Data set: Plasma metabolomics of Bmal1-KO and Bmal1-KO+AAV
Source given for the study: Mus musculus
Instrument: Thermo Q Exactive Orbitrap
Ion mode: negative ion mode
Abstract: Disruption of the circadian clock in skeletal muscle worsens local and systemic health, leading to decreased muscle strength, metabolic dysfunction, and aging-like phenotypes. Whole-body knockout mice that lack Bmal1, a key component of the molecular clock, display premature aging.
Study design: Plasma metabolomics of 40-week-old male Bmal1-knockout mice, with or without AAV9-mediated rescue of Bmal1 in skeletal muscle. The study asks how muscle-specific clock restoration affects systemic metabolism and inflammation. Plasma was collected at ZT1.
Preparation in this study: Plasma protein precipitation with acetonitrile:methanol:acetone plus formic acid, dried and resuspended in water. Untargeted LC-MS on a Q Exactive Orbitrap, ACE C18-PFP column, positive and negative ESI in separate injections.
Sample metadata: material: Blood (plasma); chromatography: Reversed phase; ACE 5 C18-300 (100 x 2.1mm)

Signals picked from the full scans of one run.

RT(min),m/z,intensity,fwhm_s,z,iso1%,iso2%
8.53,250.071,1.5e5,3,-,-,-
8.54,182.082,8.5e5,2,1,9,-
8.56,269.012,3.4e5,3,-,-,-
8.56,252.085,2.1e5,3,1,10,-
8.56,414.235,1.0e5,3,1,22,-
8.56,116.050,3.0e5,3,-,-,-
8.56,172.040,2.4e5,3,1,12,-
8.56,370.068,2.1e5,3,1,14,-
8.56,190.051,1.1e5,3,-,-,-
8.56,219.027,1.0e5,3,1,8,-
8.57,348.086,5.9e5,3,1,14,4
8.57,144.045,4.1e5,3,-,-,-
8.57,270.007,3.6e5,3,1,15,4
8.57,151.040,2.7e5,3,1,9,-
8.57,107.050,1.4e5,3,1,9,-
8.58,242.139,6.6e5,3,1,13,1
8.58,311.020,1.5e5,3,-,-,-
8.58,270.095,1.2e5,3,1,10,-
8.58,249.051,1.1e5,3,1,12,27
8.58,195.066,1.1e5,3,1,12,-
8.58,317.033,1.0e5,3,1,14,-
8.58,160.040,1.0e5,3,-,-,-
8.59,279.017,1.6e5,3,1,10,-
8.60,225.113,1.7e5,3,1,12,-
8.60,231.027,1.6e5,7,1,13,-
8.61,127.076,4.1e5,3,1,8,-
8.61,193.048,2.5e5,2,1,7,-
8.61,215.128,1.6e5,3,1,11,-
8.61,254.103,1.0e5,3,1,13,-
8.62,159.066,5.8e5,3,1,9,-
8.62,257.103,3.8e5,2,1,14,-
8.62,277.082,1.1e5,3,1,14,-
8.63,170.082,3.7e5,3,-,-,-
8.63,240.085,3.3e5,3,1,9,-
8.64,272.057,1.1e5,3,1,11,-
8.65,153.019,3.3e5,3,1,7,-
8.65,403.196,1.2e5,3,1,24,-
8.66,217.108,3.8e5,3,1,11,-
8.66,185.082,2.1e5,4,1,10,-
8.66,242.943,1.3e5,23,-,-,-
8.66,132.049,1.1e5,3,-,-,-
8.67,270.095,1.7e5,3,1,13,-
8.67,218.996,1.0e5,3,-,-,-
8.67,309.101,2.0e5,3,1,13,-
8.67,411.238,1.5e5,3,1,24,-
8.68,258.038,3.0e5,3,1,11,-
8.68,227.128,1.6e5,3,1,10,-
8.68,146.061,1.3e5,2,1,10,-
8.68,222.077,1.2e5,3,1,10,-
8.68,170.871,6.6e5,1,-,-,-
8.68,180.899,6.3e5,1,-,-,-
8.68,136.910,3.0e5,2,-,-,-
8.68,231.931,3.0e5,1,1,10,-
8.68,258.915,2.0e5,1,-,-,-
8.68,187.942,1.3e5,1,-,-,-
8.68,144.943,1.1e5,2,-,-,-
8.69,102.948,1.9e5,1,-,-,-
8.69,172.991,1.7e5,1,-,-,-
8.69,188.933,1.1e5,1,-,-,-
8.69,164.927,1.0e5,4,-,-,-
8.69,183.066,1.8e5,3,-,-,-
8.71,180.973,3.5e5,23,-,-,-
8.71,429.081,3.2e5,2,1,22,-
8.71,125.061,2.2e5,3,1,7,-
8.71,248.960,2.1e5,13,-,-,-
8.71,430.207,4.0e5,3,1,23,5
8.71,102.956,3.4e5,4,-,-,-
8.71,128.959,1.3e5,4,-,-,-
8.71,104.953,1.2e5,3,-,-,-
8.71,201.113,1.1e5,3,-,-,-
8.72,179.056,5.2e5,5,1,6,-
8.72,215.032,2.7e5,2,-,-,-
8.72,225.061,1.7e5,3,1,9,-
8.73,169.050,7.6e5,2,1,8,-
8.73,237.038,1.4e5,2,-,-,-
8.73,299.020,1.3e5,1,-,-,-
8.73,79.956,3.0e5,1,-,-,-
8.74,240.085,7.4e5,3,1,11,-
8.74,322.051,3.6e5,3,-,-,-
8.74,244.965,2.2e5,4,-,-,-
8.74,290.040,2.2e5,3,-,-,-
8.74,71.013,1.4e5,1,-,-,-
8.74,187.274,1.7e5,1,-,-,-
8.75,487.153,5.1e5,2,1,22,-
8.75,427.169,1.5e5,2,1,19,-
8.75,186.745,1.5e5,2,-,-,-
8.75,114.019,5.3e5,2,-,-,-
8.75,375.020,2.8e5,2,1,17,-
8.75,382.093,2.0e5,2,-,-,-
8.75,266.963,1.7e5,2,-,-,-
8.75,115.003,7.7e5,2,-,-,-
8.75,79.956,6.3e5,2,-,-,-
8.75,420.076,3.7e5,2,1,27,7
8.75,366.118,2.1e5,2,1,12,-
8.75,160.842,1.9e5,2,-,-,-
8.75,316.964,1.9e5,3,-,-,-
8.75,162.839,1.9e5,2,-,-,-
8.75,464.060,1.5e5,2,-,-,-
8.75,316.034,1.4e5,2,-,-,-
8.76,187.271,3.0e5,3,-,-,-
